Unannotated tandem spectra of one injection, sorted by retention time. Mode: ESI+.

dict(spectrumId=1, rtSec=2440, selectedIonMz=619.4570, ions=[
    (349.2124, 100),
    (350.2172, 60),
    (264.2575, 20),
    (617.5472, 16),
    (158.9634, 15),
    (162.0831, 15),
    (267.1190, 15),
    (117.0879, 14),
    (143.0868, 14),
    (173.0867, 14),
    (236.2364, 14),
    (399.2887, 14),
    (560.7843, 14),
    (281.1037, 13),
    (617.3591, 13),
    (269.2221, 13),
    (235.1351, 12),
    (263.1888, 12),
    (316.1886, 12),
    (375.2728, 12),
    (582.4104, 12),
    (616.5887, 12)
])

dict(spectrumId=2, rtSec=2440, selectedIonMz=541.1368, ions=[
    (255.1142, 100),
    (301.0559, 100),
    (339.2947, 100),
    (347.9811, 81),
    (75.9203, 74),
    (213.1399, 74),
    (360.2934, 74),
    (361.0258, 74),
    (417.2521, 74),
    (147.0883, 70),
    (465.2268, 70),
    (343.0250, 67),
    (539.2416, 67),
    (149.0427, 59),
    (283.0506, 59),
    (297.2874, 59),
    (538.3901, 59),
    (537.4037, 52),
    (303.0699, 48)
])

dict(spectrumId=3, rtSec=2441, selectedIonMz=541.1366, ions=[
    (497.2946, 100),
    (149.0454, 72),
    (298.3055, 69),
    (539.3734, 64),
    (379.1417, 61),
    (409.2620, 61),
    (441.3015, 61),
    (167.0563, 58),
    (453.0307, 58),
    (503.1480, 58),
    (538.4412, 58),
    (293.1465, 56),
    (301.0623, 56),
    (483.0749, 56),
    (520.7222, 56),
    (479.2851, 53),
    (176.9869, 47),
    (283.0456, 47),
    (538.4020, 42),
    (299.0656, 36)
])

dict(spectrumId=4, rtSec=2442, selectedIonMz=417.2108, ions=[
    (349.2113, 100),
    (350.2147, 23),
    (351.2253, 11),
    (193.0993, 5),
    (150.0227, 5),
    (208.1108, 5),
    (224.0887, 5),
    (110.8612, 5),
    (185.1301, 5),
    (211.0754, 5),
    (138.1176, 4),
    (172.0786, 4),
    (415.3161, 4),
    (414.3206, 4)
])

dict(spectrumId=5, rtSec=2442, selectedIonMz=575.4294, ions=[
    (270.2425, 100),
    (303.1633, 82),
    (573.4032, 82),
    (299.2780, 79),
    (161.1177, 75),
    (223.1255, 75),
    (320.2557, 75),
    (375.2150, 75),
    (476.2779, 75),
    (293.2009, 71),
    (321.2028, 71),
    (321.2384, 71),
    (323.2727, 71),
    (508.5405, 71),
    (527.3896, 71),
    (573.5013, 71),
    (573.2904, 61),
    (513.2869, 50)
])

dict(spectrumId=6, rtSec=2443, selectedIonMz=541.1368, ions=[
    (349.2170, 100),
    (239.0958, 97),
    (538.3962, 94),
    (525.4606, 87),
    (283.2814, 81),
    (269.2594, 77),
    (283.0493, 71),
    (112.1166, 68),
    (151.1426, 68),
    (194.0593, 68),
    (441.2893, 68),
    (482.5074, 68),
    (357.0781, 65),
    (367.2659, 65),
    (379.2233, 65),
    (409.1939, 65),
    (473.1378, 65),
    (497.2879, 65),
    (104.1077, 61),
    (127.1459, 61),
    (223.0901, 61),
    (233.1669, 61)
])

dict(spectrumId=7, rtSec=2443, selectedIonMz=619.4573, ions=[
    (349.2101, 100),
    (350.2145, 45),
    (158.9667, 27),
    (617.4302, 21),
    (202.1429, 16),
    (117.0859, 15),
    (147.0715, 15),
    (617.5363, 14),
    (417.2145, 14),
    (236.2278, 13),
    (269.2256, 13),
    (277.1347, 13),
    (417.1853, 13),
    (352.2146, 12),
    (458.4126, 12),
    (486.0994, 12),
    (617.0237, 12)
])

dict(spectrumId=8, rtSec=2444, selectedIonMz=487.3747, ions=[
    (349.2125, 100),
    (350.2136, 29),
    (485.3445, 11),
    (216.8919, 8),
    (176.9928, 7),
    (382.3813, 7),
    (483.1015, 7),
    (292.0347, 6),
    (123.1184, 6),
    (235.1230, 6),
    (329.1618, 6),
    (445.0602, 6),
    (472.2733, 6),
    (352.2173, 6)
])

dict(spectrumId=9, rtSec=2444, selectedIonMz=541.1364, ions=[
    (539.4036, 100),
    (350.2089, 74),
    (361.0336, 53),
    (301.0636, 51),
    (133.0917, 47),
    (192.7818, 47),
    (468.4185, 47),
    (177.0907, 45),
    (279.1672, 45),
    (275.1095, 43),
    (421.0294, 43),
    (438.3248, 43),
    (230.1228, 41),
    (270.3162, 41),
    (281.0420, 41),
    (302.1777, 41),
    (392.1228, 41),
    (446.3151, 41),
    (538.6813, 41),
    (138.0686, 39),
    (282.0497, 39),
    (499.3124, 39)
])

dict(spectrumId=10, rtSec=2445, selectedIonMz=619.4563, ions=[
    (349.2116, 100),
    (350.2183, 23),
    (617.5519, 20),
    (226.9510, 12),
    (123.0434, 11),
    (409.1456, 9),
    (395.1758, 8),
    (545.1561, 8),
    (253.1019, 8),
    (320.1562, 8),
    (347.1436, 8),
    (366.1870, 8),
    (513.1376, 8),
    (131.1607, 7),
    (266.2846, 7),
    (267.9613, 7),
    (274.1442, 7),
    (349.2768, 7),
    (399.1736, 7),
    (461.3201, 7),
    (158.9624, 7),
    (561.4297, 7)
])

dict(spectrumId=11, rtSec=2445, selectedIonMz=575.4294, ions=[
    (375.2301, 100),
    (117.0923, 27),
    (142.9442, 27),
    (363.2506, 27),
    (319.2178, 26),
    (153.1239, 24),
    (573.8159, 24),
    (121.1082, 22),
    (195.0964, 22),
    (279.1672, 22),
    (573.4040, 22),
    (284.2726, 21),
    (573.0323, 17)
])

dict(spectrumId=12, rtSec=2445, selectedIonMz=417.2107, ions=[
    (349.2121, 100),
    (350.2142, 12),
    (256.2052, 10),
    (415.3398, 9),
    (350.3179, 7),
    (142.9466, 6),
    (325.3244, 6),
    (348.4153, 6),
    (97.1014, 5),
    (116.0512, 5),
    (198.2204, 5),
    (114.0139, 4),
    (351.2175, 4),
    (350.1010, 4)
])

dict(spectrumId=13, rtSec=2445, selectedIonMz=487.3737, ions=[
    (349.2105, 100),
    (350.2111, 49),
    (485.2812, 9),
    (428.5196, 8),
    (257.0296, 7),
    (315.1530, 7),
    (350.3068, 7),
    (352.2145, 7),
    (149.0163, 7),
    (217.1174, 7),
    (297.2456, 7),
    (376.4524, 7),
    (485.3564, 6),
    (351.2190, 5),
    (485.1058, 5)
])

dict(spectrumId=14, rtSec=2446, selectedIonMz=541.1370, ions=[
    (235.1717, 100),
    (471.3403, 93),
    (497.3029, 88),
    (539.4058, 83),
    (300.0602, 78),
    (349.2139, 76),
    (539.2120, 68),
    (149.0469, 66),
    (270.2899, 61),
    (287.1997, 61),
    (538.4019, 61),
    (299.0763, 59),
    (224.0799, 56),
    (325.1307, 56),
    (499.3647, 56),
    (153.0526, 54),
    (245.2595, 54),
    (281.0471, 54),
    (343.2172, 54),
    (537.6066, 54),
    (283.0525, 51),
    (322.2691, 51)
])

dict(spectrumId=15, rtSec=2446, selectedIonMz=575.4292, ions=[
    (375.2147, 100),
    (59.0253, 81),
    (573.3992, 78),
    (476.2780, 65),
    (392.8041, 62),
    (199.1100, 59),
    (254.2767, 59),
    (322.2855, 57),
    (335.2166, 57),
    (379.1728, 57),
    (482.2408, 57),
    (349.2056, 54),
    (221.0517, 51),
    (296.2626, 51),
    (433.6711, 51),
    (510.8882, 51),
    (513.4258, 51),
    (299.1923, 41),
    (500.3295, 41),
    (573.3479, 41),
    (226.9518, 38),
    (487.4044, 38)
])

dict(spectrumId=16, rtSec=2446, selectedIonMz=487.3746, ions=[
    (349.2115, 100),
    (350.2157, 43),
    (485.3619, 29),
    (485.2947, 20),
    (351.2162, 18),
    (147.0088, 17),
    (445.2698, 17),
    (455.2933, 16),
    (199.1325, 16),
    (335.2639, 15),
    (443.3102, 15),
    (174.1005, 14),
    (146.9871, 13),
    (164.9227, 13),
    (116.9955, 13),
    (368.2313, 13),
    (447.3278, 13),
    (137.0193, 12),
    (319.1219, 12),
    (123.0434, 12),
    (161.0168, 12),
    (167.1026, 12)
])

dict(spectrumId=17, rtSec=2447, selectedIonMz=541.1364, ions=[
    (497.3042, 100),
    (221.0872, 39),
    (388.2781, 38),
    (420.0284, 36),
    (447.3658, 36),
    (149.0463, 35),
    (539.3281, 35),
    (193.0801, 33),
    (499.3159, 33),
    (139.0351, 32),
    (150.0488, 32),
    (269.9959, 32),
    (281.0438, 32),
    (339.2985, 32),
    (402.9321, 32),
    (535.7076, 32),
    (120.9651, 30),
    (195.0992, 30),
    (240.0967, 30),
    (498.3089, 30),
    (129.9930, 29),
    (164.0788, 29)
])

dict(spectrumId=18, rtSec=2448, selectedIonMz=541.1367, ions=[
    (301.0609, 100),
    (281.0536, 85),
    (203.1106, 76),
    (301.1036, 76),
    (167.0624, 70),
    (213.1485, 70),
    (526.1348, 70),
    (245.0695, 67),
    (268.1076, 67),
    (401.6598, 67),
    (497.3029, 67),
    (115.0787, 64),
    (135.0065, 61),
    (273.1837, 61),
    (295.2060, 61),
    (498.3021, 61),
    (524.4670, 61),
    (539.3472, 61),
    (226.9501, 58),
    (303.0732, 58),
    (358.0702, 58),
    (418.0406, 58)
])

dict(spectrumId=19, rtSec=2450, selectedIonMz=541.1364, ions=[
    (417.0221, 100),
    (147.0698, 86),
    (362.0162, 80),
    (167.0553, 74),
    (293.1397, 71),
    (326.9830, 71),
    (119.0841, 69),
    (300.0800, 69),
    (299.2024, 66),
    (539.2442, 66),
    (150.0495, 63),
    (158.9623, 63),
    (226.0394, 63),
    (226.9510, 63),
    (283.0504, 60),
    (347.9811, 60),
    (463.9969, 60),
    (483.2672, 60),
    (224.0650, 57),
    (485.2797, 57),
    (538.9857, 57),
    (270.2801, 54)
])

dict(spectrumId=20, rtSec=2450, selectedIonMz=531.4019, ions=[
    (510.2188, 100),
    (158.9604, 92),
    (219.0579, 92),
    (226.9533, 92),
    (281.0551, 92),
    (489.2866, 88),
    (527.4948, 88),
    (119.0972, 84),
    (175.1277, 76),
    (177.0007, 76),
    (216.9942, 76),
    (314.2183, 76),
    (415.0358, 76),
    (487.2306, 76),
    (529.2592, 76),
    (529.4576, 76),
    (529.3745, 68),
    (194.9980, 64)
])

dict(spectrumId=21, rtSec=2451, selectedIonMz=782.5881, ions=[
    (184.0737, 100),
    (146.9827, 18),
    (723.4901, 10),
    (185.0771, 5),
    (226.9510, 5),
    (375.2262, 4),
    (389.3047, 4),
    (511.1989, 4),
    (724.5024, 4),
    (601.5018, 3),
    (393.2995, 3)
])

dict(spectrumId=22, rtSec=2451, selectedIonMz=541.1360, ions=[
    (301.0655, 100),
    (282.0522, 94),
    (167.0548, 91),
    (539.4034, 77),
    (539.6094, 77),
    (439.3286, 69),
    (508.3572, 69),
    (149.0488, 66),
    (347.9814, 66),
    (151.0400, 63),
    (289.0458, 63),
    (356.0607, 63),
    (538.4969, 63),
    (135.0092, 60),
    (300.1939, 60),
    (223.0752, 57),
    (287.2504, 57),
    (133.9854, 54),
    (147.0654, 54),
    (168.0550, 54),
    (266.9803, 54),
    (299.0528, 54)
])

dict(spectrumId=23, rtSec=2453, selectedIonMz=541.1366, ions=[
    (146.9823, 100),
    (301.0540, 87),
    (497.3035, 82),
    (538.6284, 72),
    (223.0574, 67),
    (506.3287, 67),
    (226.9502, 64),
    (176.9902, 62),
    (237.1149, 62),
    (537.3996, 62),
    (130.9923, 56),
    (220.0597, 56),
    (375.2539, 56),
    (538.4216, 56),
    (329.9668, 54),
    (536.9388, 54),
    (149.0475, 51),
    (282.0514, 51),
    (283.0434, 51),
    (283.2614, 51),
    (523.4346, 51),
    (117.0880, 49)
])

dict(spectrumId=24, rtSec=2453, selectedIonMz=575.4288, ions=[
    (375.2288, 100),
    (294.9434, 25),
    (573.4046, 25),
    (447.2692, 24),
    (298.2680, 22),
    (322.2765, 21),
    (226.9553, 20),
    (236.9772, 20),
    (299.1991, 20),
    (185.0843, 19),
    (402.3060, 19),
    (507.3223, 19),
    (184.0741, 18),
    (247.0563, 18),
    (375.1653, 18),
    (443.3089, 18),
    (158.9613, 17),
    (573.5013, 15),
    (300.1969, 14)
])

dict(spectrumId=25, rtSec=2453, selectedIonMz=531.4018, ions=[
    (158.9649, 100),
    (529.3683, 83),
    (226.9509, 74),
    (394.3031, 69),
    (142.9371, 66),
    (219.0493, 66),
    (195.0051, 63),
    (229.0566, 60),
    (344.9802, 57),
    (385.3145, 54),
    (439.0328, 54),
    (339.2862, 51),
    (529.2982, 43),
    (473.2976, 37)
])

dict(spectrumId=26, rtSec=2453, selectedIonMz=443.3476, ions=[
    (375.2276, 100),
    (376.2313, 36),
    (315.1543, 21),
    (189.0160, 16),
    (268.9810, 16),
    (376.1595, 15),
    (433.4727, 15),
    (149.0504, 14),
    (336.2550, 14),
    (393.6756, 13),
    (171.0060, 13),
    (247.0688, 13),
    (301.1075, 12),
    (441.2783, 12),
    (184.9761, 12)
])

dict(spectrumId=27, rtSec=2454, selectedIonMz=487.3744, ions=[
    (275.1031, 100),
    (375.2423, 96),
    (444.3225, 92),
    (158.9634, 88),
    (156.9884, 85),
    (129.9885, 81),
    (132.9886, 81),
    (349.2077, 81),
    (409.3388, 81),
    (403.4433, 73),
    (484.3127, 73),
    (485.4175, 73),
    (425.3176, 65),
    (485.3408, 50)
])

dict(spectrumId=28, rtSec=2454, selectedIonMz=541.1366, ions=[
    (539.3186, 100),
    (385.2910, 97),
    (471.3509, 91),
    (497.2923, 91),
    (149.0441, 85),
    (135.0059, 74),
    (167.0591, 74),
    (231.1344, 71),
    (270.9933, 71),
    (311.2583, 65),
    (403.0880, 65),
    (284.0473, 62),
    (337.2729, 62),
    (369.2050, 62),
    (282.0454, 59),
    (357.0706, 59),
    (371.4125, 59),
    (184.0714, 56),
    (205.1247, 56),
    (281.1840, 56),
    (297.2732, 56),
    (340.2918, 56)
])

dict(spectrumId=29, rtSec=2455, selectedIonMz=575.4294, ions=[
    (375.2257, 100),
    (573.3959, 25),
    (142.9395, 20),
    (372.2559, 19),
    (508.4856, 18),
    (523.5347, 18),
    (270.2477, 17),
    (438.2950, 17),
    (226.9552, 16),
    (323.2730, 16),
    (337.2072, 16),
    (376.2249, 16),
    (573.4941, 15),
    (572.4305, 12)
])

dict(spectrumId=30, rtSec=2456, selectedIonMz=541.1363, ions=[
    (375.2190, 100),
    (301.0590, 78),
    (538.4060, 75),
    (499.5692, 73),
    (170.0582, 68),
    (471.3577, 65),
    (169.0538, 60),
    (504.2458, 58),
    (149.0357, 55),
    (200.9546, 53),
    (289.2215, 53),
    (300.0598, 53),
    (499.3274, 53),
    (143.1106, 50),
    (155.0266, 50),
    (196.9995, 50),
    (359.0342, 50),
    (369.2507, 50),
    (455.3485, 50),
    (461.0853, 50),
    (539.2382, 50),
    (299.0650, 48)
])

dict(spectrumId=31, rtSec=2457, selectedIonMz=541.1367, ions=[
    (301.0556, 100),
    (497.2946, 95),
    (281.0488, 56),
    (539.3927, 53),
    (150.0496, 47),
    (203.1023, 44),
    (302.0601, 44),
    (158.9598, 42),
    (176.9882, 42),
    (531.3192, 42),
    (535.2216, 42),
    (169.0653, 40),
    (339.2961, 40),
    (501.7935, 40),
    (538.4000, 40),
    (286.0150, 39),
    (149.0593, 37),
    (195.0048, 37),
    (239.0905, 37),
    (538.3538, 37),
    (338.1898, 35),
    (450.4323, 35)
])

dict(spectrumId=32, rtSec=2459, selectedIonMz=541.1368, ions=[
    (301.0602, 100),
    (226.9492, 84),
    (158.9688, 81),
    (479.2900, 79),
    (523.3029, 67),
    (417.1754, 65),
    (283.0473, 60),
    (300.0596, 60),
    (147.1198, 58),
    (169.0531, 58),
    (135.0045, 56),
    (151.0463, 56),
    (239.0875, 56),
    (446.4792, 56),
    (197.9813, 53),
    (428.3265, 53),
    (539.4341, 53),
    (151.0694, 51),
    (167.9854, 51),
    (335.1150, 51),
    (431.1786, 51),
    (435.2213, 51)
])

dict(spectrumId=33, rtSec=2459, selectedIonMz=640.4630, ions=[
    (226.9533, 100),
    (638.4965, 57),
    (435.1632, 45),
    (158.9650, 39),
    (362.9385, 38),
    (573.3090, 38),
    (637.5297, 38),
    (228.9543, 34),
    (185.1141, 31),
    (214.1514, 31),
    (173.1576, 28),
    (270.9770, 28),
    (299.1959, 27),
    (301.2041, 27),
    (309.1329, 27),
    (613.4291, 27),
    (310.2805, 26),
    (330.2378, 26),
    (372.2483, 26),
    (435.2047, 26),
    (436.1699, 26),
    (456.9284, 26)
])

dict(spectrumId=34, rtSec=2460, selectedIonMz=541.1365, ions=[
    (283.0475, 100),
    (418.0350, 89),
    (418.1056, 71),
    (539.3969, 68),
    (135.0076, 66),
    (55.0294, 63),
    (203.0314, 61),
    (419.0547, 61),
    (175.0120, 58),
    (209.0498, 58),
    (225.0643, 58),
    (405.2181, 58),
    (198.9754, 55),
    (407.3540, 55),
    (526.9655, 55),
    (107.0451, 53),
    (149.0460, 53),
    (158.9648, 53),
    (239.1089, 53),
    (299.0641, 53),
    (539.2786, 53),
    (195.0020, 50)
])

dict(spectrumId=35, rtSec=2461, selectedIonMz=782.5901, ions=[
    (184.0740, 100),
    (185.0748, 14),
    (723.4998, 12),
    (146.9832, 11),
    (599.4987, 6),
    (724.4980, 4),
    (393.3152, 4),
    (390.3145, 4),
    (512.2058, 3),
    (124.1286, 3),
    (389.3029, 3),
    (501.1568, 3)
])

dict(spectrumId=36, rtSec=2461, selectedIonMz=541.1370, ions=[
    (539.2458, 100),
    (361.0220, 91),
    (147.0762, 79),
    (283.0527, 79),
    (128.9568, 71),
    (416.0590, 68),
    (487.3227, 68),
    (149.0430, 65),
    (129.9878, 62),
    (148.9629, 62),
    (169.0460, 62),
    (239.0998, 62),
    (286.9975, 62),
    (375.2304, 62),
    (483.2497, 62),
    (123.0257, 59),
    (135.0055, 59),
    (150.0665, 59),
    (299.0612, 59),
    (404.3139, 59),
    (417.0212, 59),
    (431.0789, 59)
])

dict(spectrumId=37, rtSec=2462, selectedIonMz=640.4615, ions=[
    (226.9518, 100),
    (231.1939, 82),
    (570.4060, 47),
    (637.7884, 47),
    (299.6909, 45),
    (159.1353, 44),
    (185.1382, 44),
    (384.1987, 42),
    (503.2193, 42),
    (158.9650, 40),
    (637.5323, 40),
    (228.9570, 36),
    (352.1584, 36),
    (574.2300, 36),
    (283.2678, 35),
    (412.3163, 35),
    (435.1707, 35),
    (638.3785, 33),
    (391.3000, 31),
    (602.4907, 27),
    (637.4370, 27),
    (436.1747, 25)
])

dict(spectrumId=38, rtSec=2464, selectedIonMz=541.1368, ions=[
    (147.0643, 100),
    (135.0092, 98),
    (301.0571, 88),
    (167.0539, 81),
    (300.0615, 79),
    (200.9575, 77),
    (471.7248, 67),
    (302.1536, 65),
    (149.0432, 58),
    (284.0750, 58),
    (317.2177, 58),
    (199.1747, 56),
    (289.0086, 56),
    (132.9908, 53),
    (265.9744, 53),
    (299.0665, 53),
    (411.4855, 53),
    (481.2287, 51),
    (270.9737, 49),
    (539.4340, 49),
    (148.0932, 47),
    (223.0634, 47)
])

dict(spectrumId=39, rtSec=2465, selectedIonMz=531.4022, ions=[
    (325.2105, 100),
    (158.9628, 75),
    (326.2201, 48),
    (335.4170, 38),
    (226.9548, 37),
    (465.2829, 37),
    (516.4713, 37),
    (280.1514, 35),
    (325.0592, 34),
    (516.3313, 34),
    (119.0858, 32),
    (359.0494, 32),
    (389.3053, 32),
    (463.1839, 32),
    (465.7119, 31),
    (487.2441, 31),
    (138.0663, 30),
    (315.1849, 30),
    (486.3800, 30),
    (489.8280, 30),
    (146.9847, 28),
    (261.1385, 28)
])

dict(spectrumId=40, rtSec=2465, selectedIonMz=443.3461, ions=[
    (441.3125, 100),
    (313.0707, 60),
    (425.8242, 48),
    (315.1708, 46),
    (427.4340, 46),
    (254.9621, 44),
    (380.1647, 42),
    (428.2934, 42),
    (441.2682, 42),
    (220.0037, 38),
    (345.2461, 37),
    (375.2346, 37)
])

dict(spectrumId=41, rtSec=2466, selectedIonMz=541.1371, ions=[
    (301.0605, 100),
    (299.0561, 98),
    (283.0549, 89),
    (147.0658, 70),
    (149.0471, 68),
    (345.9888, 60),
    (408.8198, 51),
    (514.7690, 51),
    (150.0526, 47),
    (205.0904, 47),
    (223.0669, 47),
    (264.2640, 47),
    (135.0017, 45),
    (312.2655, 45),
    (281.0576, 43),
    (397.1978, 43),
    (452.9800, 43),
    (525.4375, 43),
    (239.0903, 42),
    (285.9914, 42),
    (497.2953, 42)
])

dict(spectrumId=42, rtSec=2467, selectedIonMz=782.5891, ions=[
    (184.0741, 100),
    (146.9822, 10),
    (724.4993, 7),
    (389.3037, 7),
    (226.9535, 7),
    (599.4988, 7),
    (723.4888, 7),
    (600.5037, 6),
    (185.0735, 4),
    (387.2862, 4),
    (725.5136, 4),
    (158.9598, 3),
    (391.3170, 3),
    (715.5482, 3)
])

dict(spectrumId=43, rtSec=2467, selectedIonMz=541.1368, ions=[
    (149.0436, 100),
    (299.0538, 97),
    (302.0586, 92),
    (301.0570, 89),
    (151.0397, 86),
    (281.0623, 78),
    (120.9659, 69),
    (539.4053, 69),
    (96.9563, 67),
    (302.7927, 61),
    (504.8613, 61),
    (539.1957, 61),
    (158.9651, 58),
    (165.0757, 58),
    (270.9797, 58),
    (501.2940, 58),
    (531.5108, 58)
])

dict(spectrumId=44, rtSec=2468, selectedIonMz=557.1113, ions=[
    (555.3170, 100),
    (270.2855, 97),
    (298.3052, 89),
    (463.2130, 83),
    (355.0686, 74),
    (226.9487, 71),
    (299.3141, 69),
    (224.0677, 66),
    (498.2983, 66),
    (554.2726, 66),
    (555.3679, 66),
    (263.1595, 63),
    (287.1993, 63),
    (356.1501, 60),
    (158.9646, 57),
    (185.9856, 57),
    (312.3143, 57),
    (463.2427, 57),
    (516.3483, 57),
    (225.0419, 54),
    (271.2841, 54),
    (285.0672, 54)
])

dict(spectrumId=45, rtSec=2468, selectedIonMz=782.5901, ions=[
    (184.0732, 100),
    (146.9810, 13),
    (723.4924, 9),
    (185.0779, 9),
    (599.5005, 9),
    (226.9553, 8),
    (724.4923, 6),
    (389.3066, 6),
    (577.5189, 6),
    (600.5032, 5),
    (392.2903, 5),
    (242.9171, 4),
    (362.9235, 4),
    (722.5363, 4),
    (186.0815, 3),
    (237.1175, 3),
    (598.4720, 3),
    (780.5576, 3),
    (307.2986, 3),
    (161.1452, 3)
])

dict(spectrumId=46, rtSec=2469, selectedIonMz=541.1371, ions=[
    (301.0616, 100),
    (270.2732, 86),
    (300.0613, 86),
    (282.0502, 81),
    (539.3883, 81),
    (299.0609, 79),
    (344.9739, 71),
    (176.9906, 64),
    (341.0176, 64),
    (200.9560, 55),
    (156.0925, 52),
    (271.2841, 52),
    (530.5852, 52),
    (105.0691, 50),
    (283.0471, 50),
    (328.9556, 50),
    (498.3115, 50)
])

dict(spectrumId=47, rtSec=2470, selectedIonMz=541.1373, ions=[
    (167.0608, 100),
    (301.0620, 94),
    (504.3185, 94),
    (149.0446, 73),
    (300.0567, 73),
    (538.3942, 73),
    (299.0624, 67),
    (538.3499, 63),
    (539.3889, 57),
    (134.0198, 55),
    (283.2709, 51),
    (373.3531, 51),
    (282.0376, 49),
    (483.8439, 49),
    (147.0690, 47),
    (265.2698, 47),
    (419.0222, 47)
])

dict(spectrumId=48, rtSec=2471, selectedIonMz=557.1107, ions=[
    (270.2766, 100),
    (555.3589, 100),
    (316.1841, 84),
    (104.1093, 72),
    (513.2766, 72),
    (554.4151, 72),
    (311.2981, 69),
    (317.3199, 69),
    (226.9551, 66),
    (367.2740, 66),
    (174.0085, 62),
    (290.1009, 62),
    (361.2674, 62),
    (417.3492, 62),
    (498.3562, 62),
    (270.3060, 59),
    (354.2318, 59),
    (526.8507, 59),
    (223.0629, 56),
    (555.2625, 56),
    (554.2445, 47),
    (555.4946, 47)
])

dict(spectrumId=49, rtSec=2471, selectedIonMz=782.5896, ions=[
    (184.0733, 100),
    (146.9813, 20),
    (185.0787, 13),
    (389.3000, 11),
    (723.4895, 11),
    (599.5018, 7),
    (577.5112, 7),
    (656.4458, 7),
    (164.0059, 5),
    (394.3016, 5),
    (125.0049, 4),
    (578.5191, 4),
    (325.2118, 4),
    (172.0889, 4),
    (310.9106, 4),
    (724.5041, 4),
    (362.2823, 3),
    (486.3202, 3),
    (146.9508, 3),
    (312.2863, 3),
    (387.2863, 3),
    (442.2957, 3)
])

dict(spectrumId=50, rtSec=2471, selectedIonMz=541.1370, ions=[
    (301.0583, 100),
    (346.9782, 65),
    (147.0650, 60),
    (538.3892, 57),
    (225.0630, 55),
    (462.0846, 48),
    (356.0630, 40),
    (435.0508, 40),
    (479.2547, 38),
    (132.9839, 37),
    (435.2292, 37),
    (497.2952, 37)
])

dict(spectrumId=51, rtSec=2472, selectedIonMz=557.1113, ions=[
    (195.0060, 100),
    (499.3156, 97),
    (555.2718, 97),
    (215.1357, 83),
    (270.2801, 78),
    (554.2654, 75),
    (229.0323, 72),
    (104.1076, 67),
    (135.0021, 67),
    (198.9810, 64),
    (193.0883, 61),
    (375.0688, 61),
    (468.3194, 61),
    (554.5351, 58),
    (223.0632, 56),
    (312.2936, 56),
    (426.2589, 56),
    (225.1376, 53),
    (239.0688, 53),
    (286.0082, 53),
    (313.1338, 53),
    (375.2459, 53)
])

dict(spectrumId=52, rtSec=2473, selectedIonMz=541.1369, ions=[
    (301.0626, 100),
    (149.0469, 79),
    (283.0521, 74),
    (281.0504, 72),
    (200.9546, 66),
    (497.3004, 66),
    (539.4428, 60),
    (299.0575, 57),
    (522.1841, 55),
    (147.0642, 53),
    (233.0848, 53),
    (538.5544, 53),
    (246.9624, 51),
    (306.0537, 51),
    (283.2592, 49),
    (497.3497, 49),
    (504.3082, 49),
    (539.3576, 49)
])

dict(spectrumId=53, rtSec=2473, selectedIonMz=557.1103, ions=[
    (499.3137, 100),
    (312.2948, 78),
    (555.5707, 63),
    (554.2590, 61),
    (226.9460, 59),
    (246.0914, 55),
    (104.1086, 51),
    (361.2299, 51),
    (555.2436, 51),
    (217.1202, 49),
    (270.2846, 49),
    (298.1236, 49),
    (554.5573, 47),
    (283.2776, 45),
    (420.1838, 45),
    (423.2392, 45),
    (281.0471, 41),
    (485.3499, 41),
    (301.2176, 39),
    (491.3821, 39),
    (554.4182, 39),
    (311.2894, 37)
])

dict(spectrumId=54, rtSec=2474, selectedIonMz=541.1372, ions=[
    (283.0469, 100),
    (539.3906, 74),
    (346.9718, 54),
    (301.0603, 51),
    (497.2986, 48),
    (153.0476, 45),
    (282.0544, 43),
    (538.8610, 43),
    (270.0382, 42),
    (361.0246, 42),
    (362.0370, 40),
    (120.9682, 38)
])

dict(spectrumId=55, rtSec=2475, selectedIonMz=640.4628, ions=[
    (226.9496, 100),
    (271.1141, 93),
    (296.9438, 86),
    (243.1684, 83),
    (357.1717, 83),
    (357.3408, 79),
    (391.3066, 79),
    (487.3227, 79),
    (362.9246, 76),
    (143.0820, 72),
    (171.0084, 72),
    (217.1670, 72),
    (638.6422, 72),
    (638.3986, 69),
    (272.2020, 66),
    (435.1875, 66),
    (637.4335, 52),
    (432.9156, 48)
])

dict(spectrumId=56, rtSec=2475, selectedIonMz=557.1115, ions=[
    (499.3127, 100),
    (223.0617, 87),
    (298.3020, 80),
    (555.4499, 50),
    (270.2506, 48),
    (300.0713, 48),
    (311.2937, 48),
    (149.0526, 46),
    (104.1096, 43),
    (219.0991, 41),
    (243.2521, 41),
    (270.1460, 41),
    (355.0719, 41),
    (372.1021, 41),
    (425.3193, 41),
    (457.3146, 41),
    (526.8601, 41),
    (283.2650, 39),
    (285.0017, 39),
    (555.5590, 37),
    (555.2587, 35),
    (270.2789, 33)
])

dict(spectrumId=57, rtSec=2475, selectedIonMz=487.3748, ions=[
    (485.2990, 100),
    (445.2780, 88),
    (446.1384, 88),
    (300.1660, 85),
    (303.1390, 85),
    (321.1422, 85),
    (208.9405, 81),
    (196.0165, 77),
    (254.2385, 77),
    (272.2873, 77),
    (459.7711, 77),
    (247.2342, 73),
    (457.8462, 73),
    (485.3289, 65)
])

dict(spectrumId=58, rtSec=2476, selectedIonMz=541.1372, ions=[
    (299.0668, 100),
    (361.0215, 100),
    (147.0676, 97),
    (149.0440, 94),
    (283.0513, 83),
    (301.0574, 83),
    (303.0568, 83),
    (497.2982, 83),
    (499.8971, 81),
    (427.2316, 78),
    (167.0561, 75),
    (245.0598, 75),
    (261.1347, 75)
])

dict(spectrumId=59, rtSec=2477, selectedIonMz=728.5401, ions=[
    (146.9816, 100),
    (361.2739, 55),
    (545.4545, 51),
    (669.4454, 49),
    (184.0743, 31),
    (362.2723, 31),
    (523.4693, 24),
    (546.4595, 20),
    (364.2576, 17),
    (670.4435, 15),
    (226.9493, 14),
    (524.4730, 13),
    (363.2850, 12),
    (204.1821, 11),
    (129.0718, 10),
    (393.2051, 9),
    (325.2100, 9),
    (337.1097, 9),
    (542.4801, 8),
    (725.5495, 8),
    (438.2963, 8),
    (666.4794, 8)
])

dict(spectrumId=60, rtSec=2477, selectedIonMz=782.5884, ions=[
    (184.0729, 100),
    (146.9812, 19),
    (723.4889, 14),
    (185.0766, 10),
    (724.4913, 9),
    (599.4955, 9),
    (577.5081, 7),
    (186.0787, 6),
    (389.3071, 6),
    (393.2940, 5),
    (578.5247, 5),
    (325.2127, 4),
    (164.0199, 4),
    (307.2997, 4),
    (392.2927, 4),
    (461.1783, 4),
    (600.5060, 4),
    (361.2671, 4),
    (600.5700, 4),
    (166.0554, 3),
    (294.1340, 3),
    (477.3191, 3)
])

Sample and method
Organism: Homo sapiens
MS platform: maXis
Method: maXis instrument, HPLC
Material: sputum
Clinical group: cystic fibrosis
Data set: CF sputum HPLC CF v non-CF maxis
